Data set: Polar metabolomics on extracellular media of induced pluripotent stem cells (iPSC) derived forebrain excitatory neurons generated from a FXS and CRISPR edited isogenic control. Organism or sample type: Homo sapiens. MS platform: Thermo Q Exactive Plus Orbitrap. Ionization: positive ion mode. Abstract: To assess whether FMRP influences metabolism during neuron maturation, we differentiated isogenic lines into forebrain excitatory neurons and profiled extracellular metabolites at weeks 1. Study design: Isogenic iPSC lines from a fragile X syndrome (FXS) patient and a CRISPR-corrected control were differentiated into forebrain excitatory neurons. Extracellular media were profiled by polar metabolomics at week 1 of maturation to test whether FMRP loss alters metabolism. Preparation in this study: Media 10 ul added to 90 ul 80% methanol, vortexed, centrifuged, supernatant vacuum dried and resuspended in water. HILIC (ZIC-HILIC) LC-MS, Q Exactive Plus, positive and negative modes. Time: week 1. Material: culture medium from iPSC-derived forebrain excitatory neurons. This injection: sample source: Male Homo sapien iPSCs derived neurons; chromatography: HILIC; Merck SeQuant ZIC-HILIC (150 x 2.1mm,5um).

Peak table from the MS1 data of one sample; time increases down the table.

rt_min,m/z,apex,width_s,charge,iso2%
4.97,126.091,1.5e5,33,-,-
4.97,388.088,1.5e5,11,-,-
4.97,103.050,1.4e5,10,-,-
4.97,372.102,1.2e5,10,-,-
4.99,369.112,4.4e5,20,-,-
4.99,161.107,3.5e5,10,-,-
4.99,389.079,3.4e5,11,-,-
4.99,182.085,3.4e5,26,-,-
4.99,333.147,1.7e5,24,-,-
4.99,251.054,1.7e5,39,-,-
4.99,162.092,1.5e5,19,-,-
5.02,397.110,4.4e5,20,-,-
5.02,166.103,3.3e5,11,-,-
5.02,534.191,2.2e5,16,-,-
5.02,554.159,2.1e5,11,-,-
5.02,94.065,2.1e5,20,-,-
5.02,257.147,1.9e5,29,-,-
5.02,304.059,1.8e5,17,-,-
5.02,132.081,1.5e5,17,-,-
5.02,232.040,1.5e5,50,-,-
5.02,130.086,1.4e5,34,-,-
5.02,109.076,1.3e5,14,-,-
5.04,418.112,3.2e5,20,-,-
5.04,166.070,3.1e5,13,-,-
5.04,540.195,2.8e5,14,-,-
5.04,79.054,1.3e5,19,-,-
5.04,461.139,1.3e5,20,-,-
5.06,519.216,2.2e5,19,-,-
5.06,192.102,1.9e5,22,-,-
5.06,325.191,1.3e5,20,-,-
5.11,137.082,1.8e5,9,-,-
5.13,374.023,1.9e5,17,-,-
5.13,446.167,8.8e4,14,-,-
5.13,281.201,6.5e4,16,-,-
5.13,138.091,6.4e4,22,-,-
5.16,139.098,4.2e5,16,-,-
5.16,136.076,3.7e5,33,-,-
5.16,97.992,1.7e5,30,-,-
5.16,193.095,1.7e5,40,-,-
5.16,124.041,9.2e4,7,-,-
5.16,416.142,6.3e4,10,-,-
5.18,253.121,3.9e5,14,-,-
5.18,365.207,1.3e5,11,-,-
5.18,275.103,8.6e4,13,-,-
5.18,283.122,6.6e4,20,-,-
5.21,168.138,3.1e5,30,-,-
5.21,280.121,2.3e5,47,-,-
5.21,152.082,1.6e5,30,-,-
5.21,204.102,1.3e5,23,-,-
5.21,118.082,9.9e4,12,-,-
5.21,142.086,9.4e4,22,-,-
5.21,302.125,8.4e4,7,-,-
5.21,274.107,7.7e4,16,-,-
5.21,218.117,7.1e4,9,-,-
5.21,135.092,6.7e4,12,-,-
5.21,138.043,5.5e4,10,-,-
5.21,98.080,5.1e4,12,-,-
5.23,156.077,2.7e5,62,-,-
5.23,122.096,2.2e5,33,-,-
5.23,150.077,1.7e5,27,-,-
5.23,180.102,1.4e5,46,-,-
5.23,126.055,1.3e5,20,-,-
5.23,139.087,1.3e5,13,-,-
5.23,261.121,1.3e5,24,-,-
5.23,372.319,1.2e5,33,-,-
5.23,138.103,1.0e5,23,-,-
5.23,145.069,9.9e4,22,-,-
5.23,214.144,8.4e4,20,-,-
5.23,192.138,7.9e4,19,-,-
5.23,176.093,7.9e4,16,-,-
5.23,222.098,7.2e4,17,-,-
5.23,178.109,7.1e4,17,-,-
5.23,161.082,7.0e4,9,-,-
5.23,207.101,6.2e4,20,-,-
5.23,162.112,5.8e4,14,-,-
5.23,150.055,5.5e4,19,-,-
5.23,99.075,5.5e4,17,-,-
5.23,173.082,3.9e4,7,-,-
5.25,118.091,1.0e5,19,-,-
5.25,165.114,5.5e4,14,-,-
5.28,210.134,9.2e4,22,-,-
5.28,164.070,7.4e4,17,-,-
5.28,175.119,6.3e4,16,-,-
5.28,158.040,5.9e4,14,-,-
5.28,265.111,5.1e4,12,-,-
5.28,203.121,4.4e4,9,-,-
5.30,123.055,2.8e5,29,-,-
5.30,125.071,2.3e5,32,-,-
5.30,159.113,2.0e5,30,-,-
5.30,128.954,1.8e5,12,-,-
5.30,138.066,1.7e5,26,-,-
5.30,152.071,1.5e5,26,-,-
5.30,250.093,1.5e5,29,-,-
5.30,179.093,1.3e5,19,-,-
5.30,175.098,1.1e5,22,-,-
5.30,204.066,9.9e4,23,-,-
5.30,178.072,8.4e4,16,-,-
5.30,106.053,8.1e4,23,-,-
5.30,116.107,8.0e4,27,-,-
5.30,405.199,7.9e4,12,-,-
